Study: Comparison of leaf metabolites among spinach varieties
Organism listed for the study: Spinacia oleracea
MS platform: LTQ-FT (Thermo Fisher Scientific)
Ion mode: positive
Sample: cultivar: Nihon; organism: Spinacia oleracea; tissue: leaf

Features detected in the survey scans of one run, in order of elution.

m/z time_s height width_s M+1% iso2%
360.150 403 4.3e5 21 - -
287.123 403 3.5e5 8 - -
629.239 403 2.4e5 10 23 -
376.038 403 1.6e5 17 - -
287.122 403 4.5e4 8 - -
381.079 405 2.9e5 24 14 9
263.016 407 7.5e4 9 - -
378.035 409 1.2e5 19 - -
242.087 409 5.4e4 7 - -
664.115 415 3.8e5 6 - -
534.145 415 2.9e5 6 - -
308.091 416 3.4e6 5 15 -
308.089 416 6.5e5 7 - -
650.206 418 2.2e5 8 - -
239.102 421 6.8e4 5 - -
540.191 423 1.8e5 19 - -
381.079 429 9.7e4 17 - -
251.069 429 5.0e4 14 - -
235.180 431 8.1e4 25 - -
198.076 432 9.0e4 16 - -
402.103 434 6.4e4 6 - -
239.102 434 5.6e4 14 - -
541.195 434 4.4e4 17 - -
378.035 439 1.3e5 22 - -
360.149 439 1.3e5 22 - -
381.079 445 6.9e4 23 - -
360.150 446 1.4e5 28 15 -
230.990 448 5.4e4 6 - -
210.060 451 6.5e4 9 - -
492.174 451 5.0e4 11 - -
266.232 451 5.0e4 17 - -
230.990 457 7.6e4 9 - -
552.176 457 5.6e4 48 - -
402.087 460 5.1e4 7 - -
380.032 465 4.6e4 38 26 -
210.061 468 1.2e5 19 - -
230.990 471 8.7e4 34 - -
378.035 474 1.5e5 41 - -
360.150 474 8.7e4 10 - -
402.087 474 5.1e4 15 - -
423.017 474 4.7e4 18 - -
235.180 478 8.8e4 135 20 -
378.035 485 1.6e5 35 - -
360.150 485 7.9e4 11 - -
376.038 487 2.1e5 188 - -
360.150 497 7.2e4 8 - -
210.061 497 5.9e4 11 - -
380.032 498 4.8e4 55 20 -
360.150 502 6.8e4 32 - -
378.035 542 1.5e5 49 13 29
266.232 542 5.4e4 102 13 -
360.150 542 4.4e4 37 - -
534.145 595 5.2e4 5 - -
308.091 597 1.9e6 7 - -
235.180 597 8.8e4 54 20 -
380.032 597 5.3e4 30 19 -
500.118 598 1.0e5 7 - -
308.089 598 9.8e4 10 - -
210.061 602 2.0e5 6 - -
402.087 602 9.8e4 6 - -
500.048 602 5.6e4 6 - -
404.034 602 4.6e4 7 - -
378.035 605 1.4e5 77 - -
198.076 606 1.1e5 7 - -
239.102 608 5.1e4 5 - -
198.076 612 4.7e4 7 - -
266.232 631 4.6e4 41 - -
235.180 643 8.4e4 72 19 -
378.035 646 1.3e5 16 17 32
307.083 651 1.0e5 11 - -
613.158 651 5.0e4 16 - -
307.084 655 6.9e4 6 24 -
378.035 675 1.4e5 21 - -
376.038 679 1.5e5 11 - -
378.035 687 1.4e5 14 - -
173.128 712 3.3e5 8 8 -
132.102 713 5.6e4 12 - -
173.128 717 2.9e5 11 9 -
380.032 718 4.6e4 41 - -
378.035 723 1.5e5 46 - -
223.107 723 1.3e5 6 - -
182.081 725 1.4e5 8 - -
235.180 728 8.7e4 23 - -
132.102 736 1.0e5 6 - -
1495.704 736 4.6e4 15 - -
173.128 738 6.4e5 10 8 -
173.128 741 3.5e5 11 15 -
378.035 746 1.4e5 21 18 31
199.192 779 1.5e5 8 10 -
378.035 798 1.5e5 43 - -
168.102 807 5.2e4 7 - -
209.128 808 6.2e4 10 - -
266.232 810 5.1e4 17 13 -
378.035 826 1.6e5 32 - -
380.032 841 5.0e4 76 - -
378.035 855 1.8e5 77 - -
266.232 855 4.5e4 39 - -
207.113 868 5.0e5 12 16 -
166.086 868 2.9e5 8 13 -
208.116 868 6.0e4 9 - -
207.110 870 5.3e4 9 - -
207.112 873 4.1e5 7 20 -
610.283 873 8.7e4 785 - -
166.086 874 1.9e5 8 20 -
266.232 887 5.2e4 15 - -
811.417 898 6.9e4 407 - -
378.035 927 1.8e5 19 15 -
645.249 953 6.3e4 11 - -
810.414 961 1.7e5 547 - -
380.032 963 6.2e4 106 - -
266.232 982 5.6e4 96 - -
378.035 983 1.9e5 65 - -
346.160 983 4.8e4 7 33 -
266.232 994 5.2e4 44 - -
380.032 994 5.1e4 26 - -
385.185 996 5.0e4 6 - -
965.276 1001 5.5e4 10 - -
378.035 1003 1.6e5 31 - -
205.097 1015 7.1e5 11 11 -
205.097 1016 7.8e5 8 10 -
246.123 1016 3.4e5 10 13 -
593.197 1016 1.3e5 10 31 -
246.122 1016 5.2e4 8 - -
633.515 1024 5.3e4 9 - -
633.715 1024 4.6e4 9 - -
378.035 1038 1.7e5 16 - -
1095.273 1038 5.6e4 7 - -
550.176 1038 4.8e4 12 35 -
1095.674 1038 4.7e4 7 - -
1095.474 1038 4.7e4 9 - -
1095.874 1038 4.4e4 7 - -
657.165 1042 2.3e5 10 34 -
380.032 1051 5.6e4 56 - -
645.249 1053 4.5e4 8 - -
833.234 1055 7.7e4 8 43 -
235.181 1057 1.1e5 13 - -
266.232 1065 4.7e4 10 - -
378.035 1067 1.8e5 38 - -
951.261 1075 5.1e4 8 42 -
376.038 1077 2.4e5 436 14 3
266.232 1077 5.5e4 41 - -
340.829 1079 7.8e5 6 52 -
331.485 1079 4.2e5 6 53 -
510.739 1079 2.4e5 6 62 -
496.724 1079 1.8e5 6 47 -
810.916 1079 1.4e5 602 - -
378.035 1083 1.8e5 19 - -
1157.085 1087 1.5e5 9 241 -
796.278 1087 8.6e4 9 63 -
787.041 1087 8.3e4 9 55 -
786.791 1087 6.9e4 9 97 -
637.624 1087 6.0e4 9 - -
1049.275 1087 5.3e4 9 - -
1048.386 1090 1.4e6 10 163 -
1048.750 1090 1.1e5 11 112 -
637.223 1090 7.4e4 9 - -
637.424 1090 7.0e4 9 - -
344.134 1092 5.9e4 12 - -
1087.062 1094 6.2e4 6 - -
380.032 1094 5.7e4 38 - -
819.219 1095 5.8e4 7 - -
648.253 1099 7.0e4 8 - -
671.181 1099 4.6e4 8 - -
380.032 1101 5.7e4 12 22 -
1029.376 1104 9.8e4 8 170 -
1043.054 1120 1.1e6 8 156 -
1042.994 1120 1.5e5 8 163 -
634.024 1120 5.3e4 8 - -
792.028 1120 4.8e4 8 122 -
378.035 1122 2.3e5 27 - -
1127.310 1122 2.0e5 11 40 -
235.180 1122 1.6e5 145 - -
1162.426 1122 9.4e4 8 - -
565.249 1122 6.4e4 8 - -
420.186 1124 8.7e4 7 - -
1081.730 1126 6.7e4 8 - -
521.201 1130 7.5e4 9 - -
556.238 1130 5.0e4 9 - -
1024.379 1134 6.4e4 6 108 -
759.197 1140 1.1e5 9 - -
1001.371 1142 1.9e5 9 150 -
1019.379 1144 2.4e5 8 135 -
1025.387 1144 6.4e4 6 - -
469.191 1144 5.7e4 8 - -
789.226 1146 3.0e5 13 - -
790.197 1146 2.3e5 17 - -
378.035 1146 1.7e5 36 - -
789.207 1149 6.2e6 9 32 8
376.038 1149 2.6e5 64 - -
394.605 1149 1.7e5 9 34 -
394.595 1149 1.4e5 9 31 -
808.182 1149 1.2e5 9 - -
394.609 1149 7.5e4 9 76 -
394.613 1149 5.4e4 9 - -
964.025 1150 1.1e5 9 - -
982.365 1153 6.0e5 9 130 -
982.311 1153 8.8e4 9 136 -
983.312 1153 8.7e4 9 - -
988.376 1153 5.3e4 9 - -
142.097 1155 4.5e4 24 - -
